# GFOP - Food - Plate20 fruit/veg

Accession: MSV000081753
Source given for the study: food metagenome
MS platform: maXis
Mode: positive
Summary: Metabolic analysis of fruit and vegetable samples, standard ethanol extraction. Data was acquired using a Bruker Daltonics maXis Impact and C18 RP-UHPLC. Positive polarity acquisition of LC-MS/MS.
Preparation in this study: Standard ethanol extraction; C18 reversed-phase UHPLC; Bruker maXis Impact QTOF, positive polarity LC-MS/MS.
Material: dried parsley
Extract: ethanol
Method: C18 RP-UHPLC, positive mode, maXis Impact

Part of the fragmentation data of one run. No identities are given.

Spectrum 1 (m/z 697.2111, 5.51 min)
(147.0435 5) / (184.0738 16) / (243.1371 6) / (271.0558 12) / (272.0558 4) / (273.1835 5) / (293.0410 7) / (380.1377 11) / (385.1547 6) / (427.1560 18) / (428.1665 6) / (565.1731 4) / (694.2933 4) / (694.3533 10) / (695.2607 5) / (695.3688 26) / (697.2088 100)

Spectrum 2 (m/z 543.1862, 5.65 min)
(147.0432 48) / (148.0443 5) / (271.0598 100) / (272.0637 20) / (351.1089 6) / (541.3372 6)

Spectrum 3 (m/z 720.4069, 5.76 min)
(97.0291 6) / (184.0727 100) / (271.0594 69) / (272.0646 15) / (423.1418 5) / (702.4014 5) / (717.3700 5) / (720.4079 8)

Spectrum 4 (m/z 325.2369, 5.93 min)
(121.1033 5) / (135.1163 5) / (147.0436 16) / (159.0419 5) / (175.0372 5) / (203.0332 100) / (204.0386 15) / (287.0886 8) / (323.0698 7)

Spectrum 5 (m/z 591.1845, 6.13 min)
(147.0437 31) / (148.0407 5) / (263.0873 10) / (324.1537 4) / (427.1374 100) / (428.1400 25) / (429.1397 6) / (591.1852 45)

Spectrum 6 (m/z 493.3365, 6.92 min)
(125.0006 6) / (184.0736 100) / (239.2363 10) / (313.2735 11)

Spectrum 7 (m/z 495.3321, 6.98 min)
(104.1073 16) / (184.0735 100) / (185.0756 5) / (245.1389 4) / (313.2760 4) / (478.3315 5)

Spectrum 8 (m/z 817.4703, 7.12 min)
(131.0844 2) / (184.0720 11) / (199.0991 2) / (229.1464 1) / (249.1616 1) / (257.1927 2) / (283.0165 1) / (307.2280 4) / (309.2397 2) / (313.2747 5) / (314.2747 3) / (335.2569 4) / (336.2611 2) / (491.2529 2) / (507.2595 6) / (523.2461 4) / (535.2861 2) / (536.2941 2) / (539.3957 2) / (555.3864 2) / (595.3873 2) / (616.4273 2) / (691.3654 1) / (813.4340 3) / (814.4422 8) / (815.4562 33) / (817.4708 100)

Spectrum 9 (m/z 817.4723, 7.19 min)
(109.0997 1) / (133.1011 1) / (184.0733 11) / (261.2250 1) / (269.1722 1) / (303.1622 1) / (307.2297 1) / (313.2719 3) / (314.2769 1) / (333.2037 1) / (335.2546 2) / (373.1819 1) / (491.2646 2) / (507.2592 4) / (508.2645 2) / (521.2352 1) / (523.2503 2) / (535.2894 2) / (536.2888 1) / (551.2791 3) / (555.3956 1) / (595.3942 1) / (599.4261 1) / (800.5114 1) / (813.4376 1) / (814.4536 3) / (815.4539 18) / (817.4706 100)

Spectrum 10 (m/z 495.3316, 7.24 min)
(86.0611 9) / (97.0642 4) / (123.1187 4) / (125.0593 10) / (135.1164 5) / (143.0708 15) / (184.0744 17) / (199.0954 8) / (217.1075 16) / (261.2208 6) / (335.2586 11) / (493.3141 100)

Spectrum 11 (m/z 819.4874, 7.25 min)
(184.0734 17) / (307.2254 3) / (313.2773 3) / (491.2608 6) / (492.2650 3) / (815.4471 4) / (816.4598 9) / (817.4710 61) / (819.4855 100)

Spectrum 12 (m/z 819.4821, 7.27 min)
(184.0722 15) / (491.2628 7) / (815.4594 4) / (816.4577 10) / (817.4698 63) / (819.4851 100)

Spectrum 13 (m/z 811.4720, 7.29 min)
(109.1036 8) / (125.0939 8) / (135.1147 11) / (155.1046 9) / (157.0884 9) / (184.0725 72) / (213.1119 31) / (229.1458 13) / (231.1228 57) / (233.1915 8) / (275.1988 12) / (307.2273 56) / (308.2302 8) / (313.2739 100) / (314.2745 26) / (335.2576 38) / (336.2570 10) / (349.2369 10) / (373.1868 12) / (469.3540 68) / (470.3572 14) / (481.3541 16) / (489.3596 12) / (501.3587 9) / (503.3768 19) / (583.4419 10) / (597.4135 10) / (601.4482 9)

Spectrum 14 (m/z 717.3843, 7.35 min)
(133.0986 3) / (163.1134 3) / (173.1306 2) / (184.0718 43) / (249.1072 12) / (313.2694 7) / (314.2695 3) / (455.3730 3) / (467.1928 4) / (491.2613 10) / (492.2654 5) / (495.3713 5) / (715.3271 3) / (715.4365 4) / (717.3831 100)

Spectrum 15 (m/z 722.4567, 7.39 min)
(184.0731 100) / (185.0744 6) / (227.1273 7) / (245.1386 7) / (313.2741 13) / (483.3705 7) / (722.4607 16)

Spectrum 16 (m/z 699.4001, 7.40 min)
(184.0342 4) / (184.0732 100) / (185.0763 8) / (313.2739 17) / (455.3711 7) / (696.4451 15) / (697.4471 7)

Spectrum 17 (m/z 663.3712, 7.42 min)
(123.0814 2) / (125.0939 2) / (149.0973 2) / (184.0737 25) / (189.1146 2) / (227.1266 9) / (228.1345 2) / (245.1391 11) / (246.1397 3) / (271.0631 2) / (307.2361 2) / (313.2170 2) / (313.2733 23) / (314.2801 4) / (413.1866 7) / (414.1819 3) / (483.3650 15) / (484.3732 7) / (491.2604 19) / (491.3383 2) / (492.2651 6) / (493.3589 2) / (495.3636 2) / (497.2245 2) / (622.0291 22) / (623.0312 4) / (663.3720 100)

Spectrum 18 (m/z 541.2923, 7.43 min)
(106.0376 2) / (134.0312 2) / (147.0424 2) / (161.0949 2) / (173.0932 3) / (175.1088 2) / (184.0741 2) / (190.0956 14) / (191.1010 2) / (259.1646 5) / (306.1237 2) / (313.2750 1) / (523.2800 13) / (524.2853 4) / (525.3030 3) / (541.2923 100)

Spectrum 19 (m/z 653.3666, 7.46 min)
(97.1007 5) / (125.0950 16) / (171.1010 15) / (184.0729 100) / (185.0764 6) / (189.1120 11) / (227.1278 13) / (481.3524 91) / (482.3568 27) / (483.3608 5)

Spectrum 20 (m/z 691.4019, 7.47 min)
(184.0720 39) / (185.0748 4) / (263.0791 5) / (307.2256 4) / (381.0588 4) / (441.2112 10) / (491.2585 20) / (492.2668 4) / (537.3088 6) / (689.3927 14) / (691.4020 100)

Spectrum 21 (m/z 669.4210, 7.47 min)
(121.0988 4) / (125.0936 8) / (133.1020 6) / (171.0990 7) / (184.0733 17) / (185.0760 6) / (189.1185 5) / (227.1241 7) / (239.1611 11) / (243.1564 5) / (307.2273 25) / (308.2285 6) / (379.2910 4) / (397.3098 9) / (471.3441 9) / (481.3510 81) / (482.3549 22) / (487.3464 6) / (489.3554 24) / (490.3604 4) / (491.3326 10) / (615.3240 12) / (622.0283 100) / (623.0311 18) / (667.3883 6)

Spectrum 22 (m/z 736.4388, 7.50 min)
(137.0936 5) / (183.1040 4) / (184.0735 100) / (185.0772 8) / (239.1269 13) / (257.1391 10) / (313.2742 12) / (495.3688 24) / (496.3727 6) / (736.4414 17)

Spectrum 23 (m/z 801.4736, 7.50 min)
(133.1010 2) / (145.0995 1) / (147.1184 1) / (149.1300 1) / (159.1218 2) / (184.0734 11) / (239.2409 1) / (273.1807 1) / (299.1508 1) / (313.2735 5) / (314.2756 2) / (335.2542 2) / (455.3750 1) / (456.3719 1) / (507.2556 7) / (508.2609 2) / (535.2885 3) / (536.2887 1) / (539.3897 1) / (577.3674 3) / (578.3677 1) / (579.3978 1) / (581.4203 1) / (582.4239 1) / (583.4313 1) / (600.4467 1) / (799.4603 3) / (801.4762 100)

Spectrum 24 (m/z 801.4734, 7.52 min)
(81.0720 1) / (135.0827 1) / (135.1194 1) / (184.0731 8) / (191.0692 1) / (217.1448 1) / (239.2345 1) / (247.1311 1) / (313.2737 2) / (314.2808 1) / (333.2383 1) / (335.2508 1) / (363.2165 1) / (507.2609 8) / (508.2600 2) / (535.2862 3) / (536.2879 1) / (539.3995 2) / (541.3884 1) / (577.3709 1) / (578.3737 1) / (583.4247 1) / (799.4590 4) / (801.4766 100)

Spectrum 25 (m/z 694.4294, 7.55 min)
(184.0733 100) / (523.3645 13) / (694.4280 15)

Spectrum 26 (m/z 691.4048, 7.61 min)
(86.0959 7) / (146.9813 24) / (184.0715 55) / (185.0765 5) / (227.1260 5) / (239.2326 4) / (313.2667 5) / (413.1816 10) / (483.3682 7) / (505.3513 99) / (506.3578 32) / (507.3507 7) / (529.3928 15) / (530.4008 10) / (539.3257 7) / (629.2589 5) / (629.3423 100) / (630.3463 44) / (631.3457 9) / (688.4180 62) / (689.4193 41) / (691.4006 73)

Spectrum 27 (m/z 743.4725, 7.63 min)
(184.0739 4) / (489.3720 7) / (563.4084 8) / (581.4204 100) / (582.4236 44) / (583.4319 11) / (743.4744 22)

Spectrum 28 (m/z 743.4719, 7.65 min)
(133.1006 4) / (184.0726 7) / (307.2242 4) / (489.3710 8) / (563.4109 8) / (581.4196 100) / (582.4236 41) / (583.4247 9) / (743.4723 21)

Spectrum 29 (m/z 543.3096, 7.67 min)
(149.0939 4) / (175.1106 6) / (184.0694 5) / (190.0972 7) / (289.1183 5) / (290.1235 4) / (308.1412 6) / (309.1440 4) / (487.2823 4) / (525.2968 26) / (526.3006 7) / (541.2921 24) / (543.3084 100)

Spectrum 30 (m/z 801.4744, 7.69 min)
(184.0733 16) / (505.2437 3) / (507.2592 10) / (535.2890 5) / (799.4589 80) / (801.4746 100)

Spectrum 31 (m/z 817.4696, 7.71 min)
(184.0733 47) / (185.0754 7) / (195.0014 3) / (307.2157 2) / (313.2732 2) / (335.2589 4) / (338.2760 2) / (491.2584 6) / (539.2476 3) / (567.2775 3) / (582.4269 2) / (607.3014 2) / (643.4587 3) / (691.3482 2) / (691.3851 2) / (692.3663 4) / (731.3945 3) / (771.4268 6) / (778.5470 2) / (814.4762 3) / (815.4583 25) / (817.4693 100)

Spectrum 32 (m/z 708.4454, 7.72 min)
(184.0730 100) / (185.0756 4) / (229.1438 5) / (251.1247 8) / (313.2744 15) / (314.2791 5) / (335.2575 6) / (467.3767 11) / (537.3845 16) / (538.3834 6) / (705.4899 4) / (706.4714 4) / (708.4470 12)

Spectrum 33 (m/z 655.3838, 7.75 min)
(97.1033 6) / (125.0950 10) / (171.1020 11) / (184.0724 61) / (189.1099 11) / (227.1290 9) / (239.2394 6) / (245.1391 6) / (313.2743 13) / (483.3698 100) / (484.3715 29) / (485.3696 7) / (653.3917 14)

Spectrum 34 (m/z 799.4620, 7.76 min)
(133.1007 1) / (145.0992 1) / (184.0725 14) / (219.1760 1) / (259.2063 1) / (275.1997 1) / (286.9890 1) / (307.2287 2) / (313.2734 3) / (331.1862 2) / (333.2399 1) / (335.2569 4) / (336.2557 1) / (359.1967 2) / (491.2612 4) / (492.2664 1) / (493.3859 1) / (507.2588 6) / (508.2608 1) / (519.3668 1) / (523.2512 1) / (533.2590 1) / (535.2849 1) / (549.2704 2) / (581.4170 1) / (637.4227 1) / (797.4426 4) / (799.4605 100)

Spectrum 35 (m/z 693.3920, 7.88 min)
(109.1021 17) / (119.0863 5) / (121.0988 6) / (135.1188 5) / (155.1079 17) / (163.1087 7) / (173.1161 11) / (184.0725 100) / (190.9982 5) / (209.1195 8) / (227.1263 12) / (229.1426 31) / (237.2218 5) / (239.2372 9) / (313.2734 37) / (314.2792 9) / (437.1530 9) / (438.1552 5) / (467.3741 36) / (468.3773 13) / (519.2909 6) / (519.3655 30) / (520.3748 6) / (529.3752 7) / (690.3707 5) / (691.4037 22) / (693.3934 23)

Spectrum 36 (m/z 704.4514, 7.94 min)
(184.0728 100) / (185.0758 6) / (701.4576 6) / (704.4476 22)

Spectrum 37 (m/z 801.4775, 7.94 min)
(184.0734 73) / (313.2738 4) / (333.2004 3) / (491.2625 9) / (551.2827 4) / (798.4462 7) / (799.4592 58) / (801.4754 100)

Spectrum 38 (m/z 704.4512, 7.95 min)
(184.0732 100) / (185.0772 10) / (701.4654 8) / (704.4462 18)

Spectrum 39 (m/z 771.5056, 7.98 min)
(133.0990 7) / (147.1149 4) / (151.0741 7) / (175.1475 5) / (184.0737 26) / (225.1654 4) / (271.1699 10) / (289.1764 17) / (306.2777 28) / (307.2283 16) / (307.2844 6) / (308.2274 4) / (313.2762 6) / (338.2309 4) / (351.2538 5) / (363.2153 13) / (517.4072 6) / (535.4164 6) / (585.4645 4) / (595.3999 13) / (596.3875 4) / (603.4741 5) / (609.4505 100) / (610.4564 46) / (611.4578 11) / (769.4405 5) / (771.5025 26)

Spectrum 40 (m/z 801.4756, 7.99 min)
(109.1020 4) / (184.0735 77) / (185.0753 3) / (271.0608 13) / (313.2718 8) / (491.2551 10) / (492.2688 4) / (507.2565 4) / (519.2863 5) / (715.3919 4) / (797.4494 8) / (798.4503 25) / (799.4619 79) / (801.4771 100)

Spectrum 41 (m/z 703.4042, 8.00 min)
(107.0884 5) / (133.1016 4) / (184.0733 100) / (185.0749 6) / (221.1523 5) / (295.1874 8) / (307.2324 13) / (335.2615 5) / (425.1856 9) / (519.2890 6) / (527.3734 20) / (528.3834 5) / (535.3953 5) / (575.4994 14) / (576.5032 4) / (589.3639 5) / (700.4057 8) / (700.4609 9) / (701.3942 7) / (701.4643 23) / (703.4014 83)

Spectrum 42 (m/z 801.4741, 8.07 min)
(184.0729 57) / (313.2746 7) / (314.2721 3) / (491.2603 5) / (519.2856 2) / (523.2498 3) / (798.4422 2) / (799.4608 24) / (801.4751 100)

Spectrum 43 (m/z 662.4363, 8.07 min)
(184.0730 100) / (227.1284 6) / (245.1360 6) / (311.2554 4) / (313.2751 18) / (483.3622 4) / (491.3769 17) / (622.0303 16) / (659.3871 4) / (662.4325 6)

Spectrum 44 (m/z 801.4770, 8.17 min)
(184.0732 25) / (195.0008 2) / (277.2187 1) / (307.2270 2) / (309.2345 1) / (313.2750 3) / (333.2024 3) / (335.2618 1) / (467.3739 3) / (468.3763 4) / (491.2615 6) / (492.2744 2) / (507.4063 1) / (551.2810 3) / (552.2984 1) / (589.4791 2) / (590.4876 2) / (608.4877 1) / (659.6027 1) / (762.4414 1) / (798.4544 4) / (799.4633 9) / (801.4759 100)

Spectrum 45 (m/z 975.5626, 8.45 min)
(184.0737 1) / (259.2059 1) / (260.2088 1) / (261.2114 1) / (333.2394 1) / (334.2433 1) / (335.2577 2) / (336.2577 1) / (337.2632 1) / (487.7575 1) / (611.4673 1) / (612.4740 2) / (613.4708 1) / (614.4721 1) / (681.3477 3) / (682.3574 1) / (697.3398 2) / (698.3462 1) / (813.5162 1) / (971.5941 1) / (972.5878 1) / (973.5798 1) / (975.5648 100)

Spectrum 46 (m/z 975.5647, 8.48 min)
(184.0729 1) / (241.1945 1) / (259.2076 1) / (261.2198 1) / (333.2445 1) / (334.2482 1) / (335.2582 2) / (336.2610 1) / (487.7636 1) / (611.4624 1) / (612.4721 2) / (613.4723 1) / (681.3434 3) / (682.3517 1) / (697.3384 2) / (698.3433 1) / (813.5265 1) / (973.5456 1) / (975.5668 100)

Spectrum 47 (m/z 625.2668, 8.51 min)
(477.9891 5) / (540.0067 12) / (558.0160 4) / (622.0285 100) / (623.0315 25)

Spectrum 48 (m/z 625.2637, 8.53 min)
(477.9892 5) / (540.0053 11) / (622.0284 100) / (623.0319 23)

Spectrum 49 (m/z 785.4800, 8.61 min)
(184.0733 11) / (219.1785 1) / (259.2037 1) / (307.2260 1) / (308.2294 1) / (317.2110 1) / (335.2597 1) / (491.2615 10) / (492.2635 2) / (535.2879 3) / (536.2925 1) / (783.4870 1) / (785.4815 100)

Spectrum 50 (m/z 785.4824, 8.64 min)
(184.0728 5) / (307.2260 1) / (308.2307 1) / (317.2082 1) / (469.2821 1) / (491.2613 11) / (492.2658 3) / (535.2870 5) / (536.2935 1) / (785.4815 100)

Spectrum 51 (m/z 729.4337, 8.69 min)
(109.1013 7) / (137.0589 31) / (179.1779 6) / (184.0727 11) / (231.1782 9) / (249.1837 15) / (260.2383 14) / (261.2189 11) / (272.2547 9) / (277.1804 100) / (278.1832 17) / (278.2462 18) / (279.2282 10) / (296.2552 13) / (314.2703 7) / (351.2159 16) / (514.4650 7) / (532.4791 14) / (550.4836 87) / (551.4861 29) / (552.4878 7) / (568.4951 29) / (569.4956 16) / (601.5201 6) / (613.4453 99) / (614.4474 40) / (615.4521 9) / (727.4836 17)
